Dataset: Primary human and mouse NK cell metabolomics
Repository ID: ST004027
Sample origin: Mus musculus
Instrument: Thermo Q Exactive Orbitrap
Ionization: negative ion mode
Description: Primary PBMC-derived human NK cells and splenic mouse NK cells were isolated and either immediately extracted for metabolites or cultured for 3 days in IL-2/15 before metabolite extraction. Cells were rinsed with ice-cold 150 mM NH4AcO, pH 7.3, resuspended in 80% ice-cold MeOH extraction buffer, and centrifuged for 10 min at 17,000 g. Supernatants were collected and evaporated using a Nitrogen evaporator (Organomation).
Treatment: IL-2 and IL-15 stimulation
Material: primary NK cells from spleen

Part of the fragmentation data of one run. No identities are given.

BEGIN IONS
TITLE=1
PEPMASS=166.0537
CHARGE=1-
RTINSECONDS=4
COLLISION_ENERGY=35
68.9946 4
79.9562 37
80.9640 4
166.0536 100
END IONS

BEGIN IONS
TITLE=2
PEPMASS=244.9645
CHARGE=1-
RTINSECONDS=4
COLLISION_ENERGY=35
57.0334 76
59.0128 73
91.0758 100
153.6826 82
201.6083 89
END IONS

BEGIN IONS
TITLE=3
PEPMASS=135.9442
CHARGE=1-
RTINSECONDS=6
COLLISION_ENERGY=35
109.9410 100
135.9442 66
END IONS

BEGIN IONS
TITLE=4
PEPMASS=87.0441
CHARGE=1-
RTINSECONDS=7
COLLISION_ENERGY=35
64.6636 1
82.4764 1
87.0441 100
END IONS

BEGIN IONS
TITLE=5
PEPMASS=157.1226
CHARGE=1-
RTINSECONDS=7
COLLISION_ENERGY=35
59.0000 1
87.0077 3
95.0492 2
113.0596 7
157.1227 100
END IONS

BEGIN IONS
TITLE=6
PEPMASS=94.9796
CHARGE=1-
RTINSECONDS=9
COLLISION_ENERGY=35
76.9689 100
94.9796 41
END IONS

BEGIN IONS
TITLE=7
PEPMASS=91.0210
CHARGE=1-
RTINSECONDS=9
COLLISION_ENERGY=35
74.9897 100
75.9610 14
91.0210 17
END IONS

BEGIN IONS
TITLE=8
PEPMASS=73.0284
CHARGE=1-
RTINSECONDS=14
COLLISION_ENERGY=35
58.6971 1
73.0284 100
END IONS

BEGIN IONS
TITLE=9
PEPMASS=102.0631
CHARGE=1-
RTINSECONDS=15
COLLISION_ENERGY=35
54.9841 3
57.0334 3
60.9920 76
64.9719 3
65.9539 3
73.0283 3
102.0632 100
END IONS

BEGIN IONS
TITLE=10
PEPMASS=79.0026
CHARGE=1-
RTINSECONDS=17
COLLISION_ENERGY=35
60.9920 100
END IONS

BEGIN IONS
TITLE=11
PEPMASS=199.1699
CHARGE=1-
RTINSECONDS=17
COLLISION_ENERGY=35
58.9926 8
68.9947 13
107.1114 3
128.9962 52
146.9868 8
155.1069 8
195.1323 3
199.1700 100
END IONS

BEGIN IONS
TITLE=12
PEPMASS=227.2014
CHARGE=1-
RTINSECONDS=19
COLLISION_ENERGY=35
73.0285 4
183.1007 5
227.2017 100
END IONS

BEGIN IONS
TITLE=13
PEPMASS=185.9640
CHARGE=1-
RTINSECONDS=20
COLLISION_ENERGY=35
51.9840 40
60.9918 51
91.0770 100
115.9607 47
126.9750 36
159.1237 32
168.1323 38
177.0546 43
END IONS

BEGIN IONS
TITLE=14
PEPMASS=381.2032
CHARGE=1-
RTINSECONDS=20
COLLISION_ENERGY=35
87.0441 24
91.0747 5
91.0793 9
193.1344 7
237.1248 100
288.1494 6
END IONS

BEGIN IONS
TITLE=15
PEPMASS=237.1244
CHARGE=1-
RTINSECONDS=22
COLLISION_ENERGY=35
91.0783 10
166.0537 100
193.1330 9
230.9543 7
237.1251 68
END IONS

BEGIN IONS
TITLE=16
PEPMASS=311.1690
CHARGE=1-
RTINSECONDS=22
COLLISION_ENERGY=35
53.0366 7
59.0128 9
60.9917 9
90.9726 8
91.0770 15
119.9916 8
154.0414 8
183.0117 15
311.1691 100
END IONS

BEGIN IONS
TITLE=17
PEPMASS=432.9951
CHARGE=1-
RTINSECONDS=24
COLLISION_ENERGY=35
60.9920 100
END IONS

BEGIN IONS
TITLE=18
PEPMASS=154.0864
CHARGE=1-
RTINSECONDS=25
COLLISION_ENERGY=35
59.9617 14
91.0780 28
111.0443 28
154.0868 100
END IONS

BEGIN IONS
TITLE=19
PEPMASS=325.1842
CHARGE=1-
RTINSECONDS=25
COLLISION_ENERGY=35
57.0445 9
79.9826 12
91.0788 17
169.1929 10
298.1281 12
325.1842 100
END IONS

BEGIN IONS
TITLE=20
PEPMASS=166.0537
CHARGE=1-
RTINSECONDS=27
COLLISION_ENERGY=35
68.9946 3
79.9562 38
80.9641 4
166.0537 100
END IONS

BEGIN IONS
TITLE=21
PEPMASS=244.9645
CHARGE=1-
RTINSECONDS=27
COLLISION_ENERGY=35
60.9921 58
87.0075 72
91.0775 100
103.9956 68
END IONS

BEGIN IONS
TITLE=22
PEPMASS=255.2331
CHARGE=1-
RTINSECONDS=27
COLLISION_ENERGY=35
91.0812 1
255.2332 100
END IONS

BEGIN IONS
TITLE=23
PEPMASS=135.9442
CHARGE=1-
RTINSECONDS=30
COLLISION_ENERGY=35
109.9410 100
135.9442 66
END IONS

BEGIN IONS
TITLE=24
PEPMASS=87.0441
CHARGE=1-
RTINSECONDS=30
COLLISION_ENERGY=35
67.8865 1
68.8916 1
87.0441 100
END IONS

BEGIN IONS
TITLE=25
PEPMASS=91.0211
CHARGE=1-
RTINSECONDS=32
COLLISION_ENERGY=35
74.9897 100
75.9611 14
91.0210 18
END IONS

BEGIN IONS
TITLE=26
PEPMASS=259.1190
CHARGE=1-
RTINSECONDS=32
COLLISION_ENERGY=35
54.0260 27
79.9412 39
87.0077 100
91.0750 47
91.0801 57
97.0648 28
END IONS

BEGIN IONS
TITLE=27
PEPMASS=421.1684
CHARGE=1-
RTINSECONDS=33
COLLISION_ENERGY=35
83.1026 5
91.0779 16
163.8757 6
163.8883 7
163.9106 6
166.0540 100
214.1641 6
END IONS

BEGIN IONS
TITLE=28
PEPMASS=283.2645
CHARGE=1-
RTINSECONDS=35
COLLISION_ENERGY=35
61.0870 3
66.9311 3
91.0759 4
135.8786 4
210.8151 3
223.2210 3
283.2646 100
END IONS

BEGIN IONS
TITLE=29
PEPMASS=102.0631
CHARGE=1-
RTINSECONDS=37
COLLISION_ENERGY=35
60.9920 65
73.0285 3
75.9243 2
102.0631 100
END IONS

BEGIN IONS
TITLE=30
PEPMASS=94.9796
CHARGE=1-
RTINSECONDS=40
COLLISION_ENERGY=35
76.9689 100
94.9796 39
END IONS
